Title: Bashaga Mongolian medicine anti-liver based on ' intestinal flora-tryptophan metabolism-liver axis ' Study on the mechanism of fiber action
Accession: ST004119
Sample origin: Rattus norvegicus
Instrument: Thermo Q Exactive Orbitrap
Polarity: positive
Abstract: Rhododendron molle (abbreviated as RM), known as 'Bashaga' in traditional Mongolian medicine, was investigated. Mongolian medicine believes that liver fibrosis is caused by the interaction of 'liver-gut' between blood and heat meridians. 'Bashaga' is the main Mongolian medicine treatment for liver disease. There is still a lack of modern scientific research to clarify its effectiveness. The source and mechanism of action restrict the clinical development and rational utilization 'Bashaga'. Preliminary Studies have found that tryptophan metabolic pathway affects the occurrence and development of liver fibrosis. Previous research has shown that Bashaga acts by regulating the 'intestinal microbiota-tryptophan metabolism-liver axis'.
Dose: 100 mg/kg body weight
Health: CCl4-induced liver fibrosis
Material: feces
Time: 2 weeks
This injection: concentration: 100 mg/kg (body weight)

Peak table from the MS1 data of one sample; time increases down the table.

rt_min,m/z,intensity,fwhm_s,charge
4.08,411.2356,7.3e5,30,-
4.08,239.1278,6.7e5,6,-
4.08,221.1172,5.5e5,36,-
4.08,321.1693,4.7e5,11,-
4.08,412.2366,4.1e5,9,-
4.08,203.1067,4.0e5,19,-
4.08,323.1851,3.9e5,47,-
4.08,433.2579,3.6e5,32,-
4.08,415.2473,3.3e5,9,-
4.08,114.0737,2.9e5,26,-
4.11,211.0965,2.0e6,22,-
4.11,414.3066,1.3e6,13,-
4.11,655.2715,1.3e6,9,-
4.11,110.5221,1.1e6,17,-
4.11,442.7113,9.4e5,17,-
4.11,405.1902,7.9e5,17,-
4.11,449.3263,6.3e5,45,-
4.11,263.1641,6.2e5,54,-
4.11,397.2786,5.2e5,9,-
4.11,357.2424,4.2e5,47,-
4.11,343.2269,3.6e5,24,-
4.11,259.1329,3.5e5,24,-
4.11,455.2789,3.1e5,45,-
4.11,448.3141,3.1e5,37,-
4.11,115.9644,3.1e5,95,-
4.15,130.0653,1.6e6,9,-
4.15,459.1625,1.5e6,9,-
4.15,176.0706,1.4e6,9,-
4.15,146.0601,1.2e6,11,-
4.15,637.2746,9.9e5,17,-
4.15,419.2910,7.5e5,32,-
4.15,271.2056,6.8e5,28,-
4.18,675.3050,1.4e6,9,-
4.18,375.1800,1.3e6,13,-
4.18,298.0734,1.3e6,9,-
4.18,365.2321,1.1e6,11,-
4.18,274.2372,9.7e5,6,-
4.18,139.1117,9.1e5,11,-
4.18,351.2315,8.4e5,17,-
4.18,409.3099,7.9e5,28,-
4.18,349.2009,7.7e5,52,-
4.18,371.1487,6.3e5,13,-
4.18,423.2887,6.2e5,17,-
4.18,303.1954,4.1e5,39,-
4.18,425.2512,3.6e5,17,-
4.18,171.1168,3.2e5,56,-
4.18,178.9908,2.8e5,100,-
4.22,200.2524,2.3e6,6,-
4.22,387.2528,2.3e6,58,1
4.22,429.2999,2.2e6,36,1
4.22,200.2234,2.2e6,9,-
4.22,455.3153,2.0e6,24,1
4.22,403.2478,1.8e6,39,1
4.22,190.0500,1.6e6,9,-
4.22,181.0859,1.5e6,19,-
4.22,613.3587,1.4e6,15,-
4.22,369.2422,1.4e6,58,1
4.22,359.2580,1.2e6,13,-
4.22,429.1519,1.2e6,6,-
4.22,373.3055,1.1e6,9,-
4.22,441.2995,1.1e6,39,-
4.22,341.2472,1.1e6,15,-
4.22,639.2302,1.1e6,11,-
4.22,385.2372,1.0e6,39,-
4.22,609.2295,1.0e6,9,-
4.22,384.2376,9.3e5,19,-
4.22,498.3246,9.0e5,15,-
4.22,463.3046,7.9e5,60,-
4.22,425.2890,7.5e5,9,-
4.22,207.0652,7.4e5,54,-
4.22,421.1854,7.1e5,11,-
4.22,315.1954,7.1e5,43,-
4.22,339.2528,6.9e5,45,-
4.22,273.1850,6.8e5,36,-
4.22,331.1902,5.8e5,52,-
4.22,645.2530,5.6e5,15,-
4.22,419.1699,5.3e5,34,-
4.22,397.2565,5.1e5,39,-
4.22,267.1225,4.7e5,11,-
4.22,299.2005,4.6e5,43,-
4.22,435.2364,4.3e5,45,-
4.22,341.2109,2.8e5,24,-
4.22,477.2840,2.6e5,24,-
4.25,305.1856,1.7e6,11,-
4.25,281.1380,1.4e6,9,-
4.25,459.3102,1.2e6,36,-
4.25,385.1278,9.2e5,6,-
4.25,212.1277,8.9e5,13,-
4.25,317.2472,8.8e5,15,-
4.25,403.1746,7.3e5,9,-
4.25,326.1960,6.4e5,19,-
4.25,293.1855,5.9e5,24,-
4.25,128.1431,5.7e5,19,-
4.29,405.2635,2.3e6,30,-
4.29,249.1120,2.0e6,13,-
4.29,407.2790,1.9e6,19,1
4.29,427.2666,1.8e6,11,-
4.29,408.3944,1.5e6,11,-
4.29,483.1286,7.0e5,11,-
4.29,491.3000,2.7e5,48,-
4.33,473.3261,2.4e6,17,1
4.33,178.0862,2.3e6,9,-
4.33,347.2424,2.1e6,6,-
4.33,132.0809,2.1e6,9,-
4.33,401.1607,1.8e6,11,-
4.33,329.2317,1.2e6,11,-
4.33,427.2840,1.1e6,62,-
4.33,299.2367,1.0e6,26,-
4.33,321.2423,9.1e5,58,-
4.33,287.2005,7.8e5,28,-
4.33,357.3109,6.9e5,11,-
4.33,414.3211,6.6e5,9,-
4.33,461.2886,6.2e5,39,-
4.33,250.1158,6.1e5,11,-
4.33,383.2577,6.0e5,15,-
4.33,607.2141,5.6e5,15,-
4.33,637.2244,5.5e5,11,-
4.33,257.1899,4.9e5,22,-
4.33,271.6487,4.8e5,17,-
4.33,265.2162,4.7e5,15,-
4.33,281.2262,4.7e5,30,-
4.33,614.3621,4.0e5,13,-
4.33,433.2950,3.8e5,13,-
4.33,561.3395,3.6e5,54,-
4.33,435.2736,3.5e5,17,-
4.33,479.2997,3.2e5,35,-
4.33,347.1849,2.9e5,39,-
4.36,417.2631,1.7e6,15,1
4.36,401.2684,1.3e6,15,-
4.36,333.2059,1.2e6,58,-
4.36,445.2947,1.1e6,62,1
4.36,399.2528,9.7e5,11,-
4.36,246.2426,7.1e5,9,-
4.36,457.2562,7.1e5,13,-
4.36,549.3759,4.5e5,30,-
4.36,359.2215,3.8e5,65,-
4.36,381.2260,3.0e5,43,-
4.36,228.2322,2.5e5,9,-
4.36,199.9879,2.5e5,78,-
4.40,182.1177,2.3e6,9,-
4.40,122.0967,1.2e6,24,-
4.40,247.1804,6.7e5,9,-
4.40,111.5222,3.8e5,54,-
4.40,199.9754,1.9e5,17,-
4.40,507.3675,1.8e5,15,-
4.43,367.3318,2.3e6,9,-
4.43,472.3485,1.9e6,11,-
4.43,817.5810,1.5e6,7,-
4.43,130.0653,1.4e6,9,-
4.43,245.1535,1.1e6,11,-
4.43,421.2581,1.1e6,11,-
4.43,214.2529,9.8e5,9,-
4.43,277.1433,9.5e5,13,-
4.43,219.1016,9.2e5,11,-
4.43,463.2143,7.7e5,9,-
4.43,149.0962,7.5e5,13,-
4.43,361.2371,7.1e5,35,-
4.43,429.3685,6.1e5,9,-
4.43,301.1621,5.3e5,9,-
4.43,251.1274,3.4e5,13,-
4.43,348.2252,3.4e5,17,-
4.43,369.2778,2.7e5,11,-
4.43,295.1906,2.5e5,11,-
4.43,359.2693,2.4e5,11,-
4.43,137.0962,2.2e5,17,-
4.43,237.1848,2.1e5,15,-
4.43,150.0266,2.0e5,17,-
4.47,246.0583,1.6e6,6,-
4.47,487.3416,1.5e6,11,1
4.47,355.2465,1.4e6,9,-
4.47,347.3056,1.3e6,11,-
4.47,333.2632,1.2e6,9,-
4.47,315.2528,1.0e6,11,-
4.47,384.2592,7.2e5,9,-
4.47,611.3431,7.1e5,15,-
4.47,475.3051,7.0e5,69,-
4.47,457.2948,6.4e5,78,1
4.47,424.3286,4.2e5,9,-
4.47,293.1746,2.0e5,13,-
4.47,449.2895,2.0e5,13,-
4.51,387.1437,1.5e6,9,-
4.51,427.1362,9.7e5,6,-
4.51,405.1542,7.8e5,9,-
4.51,373.1283,5.7e5,15,-
4.51,371.2430,3.5e5,9,-
4.51,379.2471,3.4e5,28,-
4.51,355.1175,3.0e5,17,-
4.51,123.0807,2.2e5,19,-
4.54,345.1332,7.5e5,9,-
4.58,277.2161,1.3e6,30,1
4.58,615.2328,1.1e6,9,1
4.58,110.5221,8.8e5,15,-
4.58,385.2735,7.6e5,13,-
4.58,229.1434,4.7e5,11,-
4.58,335.2580,3.9e5,22,-
4.58,831.2826,3.7e5,9,-
4.58,425.2894,3.6e5,13,-
4.58,244.2270,3.2e5,17,-
4.58,296.2301,3.0e5,24,-
4.58,375.2530,1.9e5,13,-
